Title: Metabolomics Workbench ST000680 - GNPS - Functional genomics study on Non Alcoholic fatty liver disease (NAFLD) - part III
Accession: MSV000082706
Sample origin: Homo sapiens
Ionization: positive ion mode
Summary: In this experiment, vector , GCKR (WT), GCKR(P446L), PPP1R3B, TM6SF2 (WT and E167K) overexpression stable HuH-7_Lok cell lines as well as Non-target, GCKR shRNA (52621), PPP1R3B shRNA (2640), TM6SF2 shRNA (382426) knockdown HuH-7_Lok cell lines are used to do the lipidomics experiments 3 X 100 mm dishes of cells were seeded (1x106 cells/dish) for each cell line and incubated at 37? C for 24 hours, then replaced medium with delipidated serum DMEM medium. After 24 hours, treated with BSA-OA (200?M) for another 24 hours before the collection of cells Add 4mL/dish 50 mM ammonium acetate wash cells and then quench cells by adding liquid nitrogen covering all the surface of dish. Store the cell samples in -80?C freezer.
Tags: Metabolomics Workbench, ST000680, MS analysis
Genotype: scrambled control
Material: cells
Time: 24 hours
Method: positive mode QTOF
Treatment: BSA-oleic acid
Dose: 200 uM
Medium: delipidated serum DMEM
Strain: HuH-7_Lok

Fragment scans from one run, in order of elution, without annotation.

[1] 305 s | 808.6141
major (>15%):
750.5579	623.4977
minor (<15%):
749.4719	749.4399	697.5256	678.4878	667.5410	649.5098	625.4803	496.3336	478.3380	339.2837	185.0748	184.0727

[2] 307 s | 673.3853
major (>15%):
655.4921	227.1259	184.0694

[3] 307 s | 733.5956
major (>15%):
675.5414	184.0728
minor (<15%):
715.4982	592.5015	574.4935	455.3105

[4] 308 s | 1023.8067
major (>15%):
697.5336	675.5330
minor (<15%):
963.4559	638.4434	203.2249	184.0780

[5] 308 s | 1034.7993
major (>15%):
697.5309
minor (<15%):
1017.6451	1016.6392	998.6709	698.5509	698.5071	679.4908	678.5051	643.2873	638.4828	638.4476	514.4517	413.2675

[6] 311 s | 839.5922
major (>15%):
822.5349	804.5218	386.2770	385.2734	340.2927	339.2891
minor (<15%):
821.5377	786.5130	650.5213	387.2891	364.2924	363.2884	362.2763	361.2737	338.2757	337.2732

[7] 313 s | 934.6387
major (>15%):
934.6387	749.4243
minor (<15%):
917.6174	899.6031	861.5616	843.5388	805.4893	787.4767	731.4123	693.3622	675.3528	639.4269	637.3013	619.2892	583.3613	581.2395	563.2266	527.2986	471.2350	415.1741

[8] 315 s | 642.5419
major (>15%):
642.5402	625.4199	387.1898
minor (<15%):
625.3851	607.5182	607.4968	589.4745	584.5031	582.2643	505.3564	495.4049	478.4240	339.2867	331.1532	331.1296	313.2914	313.2677	311.2411	222.1776	175.0077	59.0631

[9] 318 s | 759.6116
major (>15%):
701.5579	184.0730
minor (<15%):
741.5615	741.5209	699.5291	683.5421	618.5182	617.5143	600.5142	600.4899	574.4930	573.4860	364.2857	363.2924	340.2974

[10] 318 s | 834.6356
major (>15%):
776.5798	649.5184
minor (<15%):
817.5456	817.4955	816.5764	799.5057	774.4666	771.5182	761.4517	758.5620	705.4006	705.3765	693.5201	510.4832	439.3449	385.2766	367.2631	363.1803	339.2858	219.1734	184.0745

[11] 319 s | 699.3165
major (>15%):
640.4650	516.4714
minor (<15%):
494.4946	146.9811

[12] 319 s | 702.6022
major (>15%):
185.0762	184.0731
minor (<15%):
700.3258	684.5504	124.9996	86.0969

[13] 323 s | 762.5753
major (>15%):
762.5718	704.5225
minor (<15%):
621.5370	577.5099	184.0729

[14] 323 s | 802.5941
major (>15%):
802.5920	784.5828	184.0729
minor (<15%):
800.0285	742.4647	643.5270	349.2719

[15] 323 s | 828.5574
major (>15%):
828.5615	184.0723
minor (<15%):
811.5463	810.6024	728.5234	643.5548	377.3031	375.2862	339.2920	337.2687

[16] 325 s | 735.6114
major (>15%):
677.5537	550.4890	184.0729
minor (<15%):
718.5120	717.5096	699.4945	594.5139	576.5073	549.4860	340.2914	339.2886	314.2722	313.2773	311.2504	185.0764

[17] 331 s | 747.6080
major (>15%):
689.5582	575.5049	184.0727
minor (<15%):
742.5317	730.5585	730.5273	729.5258	711.4848	687.3726	671.5602	606.5520	606.5218	588.5173	469.3771	469.3209	436.3152	340.2881	339.3019	339.2875	313.2787	311.2513	301.1361	265.2525	237.2151	185.0686

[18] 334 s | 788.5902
major (>15%):
788.5867	730.5347
minor (<15%):
603.5240	184.0724

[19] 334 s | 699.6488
major (>15%):
699.6505	681.5509
minor (<15%):
640.4783	640.4474	558.4724	537.5209	519.4912	518.4963	516.4650	503.4883	501.4817	500.4875	489.4930	380.3689	320.2980	294.2776	281.2664	280.2638	263.2546	262.2517

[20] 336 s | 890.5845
major (>15%):
890.5842	873.5489	613.5193
minor (<15%):
873.6072	855.5400	837.5622	837.5356	832.5730	391.3208	389.3059	387.2865	385.2747	339.2960	327.2900	290.0815

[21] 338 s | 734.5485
major (>15%):
734.5509
minor (<15%):
732.1954	716.5482	593.5052	593.4475	575.5038	572.5260	549.4863	313.2740	187.0800	186.0773	185.0754	184.0723

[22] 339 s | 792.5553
major (>15%):
792.5599	775.5471	339.2890
minor (<15%):
757.5328	739.5246	603.5298	184.0724

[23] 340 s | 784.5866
major (>15%):
766.5400	643.5234	625.5106	599.5023	219.1728	184.0735
minor (<15%):
741.4719	730.5420	728.4390	643.4627	625.5421	601.5175	597.5978	361.2821	341.3122	313.2769	186.0786	185.0766

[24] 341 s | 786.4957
major (>15%):
645.4894	601.5172
minor (<15%):
768.5703	768.5397	728.5202	627.5264	339.2898	220.1745	219.1750	184.0720

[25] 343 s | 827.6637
major (>15%):
827.6588	184.0725
minor (<15%):
825.0156	809.5916	769.5595	644.4763	185.0774

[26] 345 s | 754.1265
major (>15%):
184.0730
minor (<15%):
752.4973	730.5691	726.5532	725.5554	705.5887	704.5669	703.5731	695.4446	694.4810	694.4208	693.4482	667.4371	613.5176	571.4728	571.4577	570.4602	570.4331

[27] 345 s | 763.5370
major (>15%):
705.5787	622.4886	578.5167
minor (<15%):
704.5665	621.4871	577.5145	184.0714

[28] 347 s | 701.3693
major (>15%):
560.4843	559.4625	184.0717

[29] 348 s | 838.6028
major (>15%):
838.6024	780.5524
minor (<15%):
653.5422	339.2889	184.0723

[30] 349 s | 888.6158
major (>15%):
830.5662	628.5362
minor (<15%):
888.6151	828.4986	703.5917	627.5396	604.5397	364.2897	340.2959	339.3006	339.2821	184.0743

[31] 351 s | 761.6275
major (>15%):
703.5735	184.0728
minor (<15%):
620.5324	576.5049

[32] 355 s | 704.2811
major (>15%):
185.0756	184.0730
minor (<15%):
686.5641	124.9996

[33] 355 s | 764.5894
major (>15%):
764.5840	706.5376
minor (<15%):
623.4989	579.5239	184.0726

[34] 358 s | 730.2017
major (>15%):
184.0730
minor (<15%):
712.5872	185.0758	125.0000	86.0978

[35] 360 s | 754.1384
major (>15%):
695.4611	571.4645	549.4844
minor (<15%):
549.5054	184.0726	146.9798

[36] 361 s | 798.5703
major (>15%):
798.5608	184.0717
minor (<15%):
740.5388	738.5640	613.5210	603.5366	504.2990	391.2771	363.2858	327.2975	194.9997	185.0736

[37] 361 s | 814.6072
major (>15%):
756.5470	629.5407
minor (<15%):
754.1378	673.5274	628.5362	627.5349	342.3112	341.3025	184.0729

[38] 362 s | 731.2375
major (>15%):
728.5649	185.0775	184.0734
minor (<15%):
729.5871	729.5687	729.5471	729.2040	728.5848	727.5760	707.5771	696.4574	670.4999	669.5265	669.4678	549.4738	545.5249	478.3254	146.9789	124.9994	86.0974

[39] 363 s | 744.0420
major (>15%):
744.0435	733.5575	732.5568	184.0729
minor (<15%):
742.2183	742.1375	733.6065	696.4895	696.4611	696.4325	695.4597	601.5121	572.4879	572.4670	571.4670	549.5036	549.4802	494.3062	478.3146	476.3097	311.2502	185.0731	146.9818	124.9990

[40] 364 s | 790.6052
major (>15%):
790.6042	732.5516
minor (<15%):
649.5146	605.5443	404.3882	369.3505	184.0730
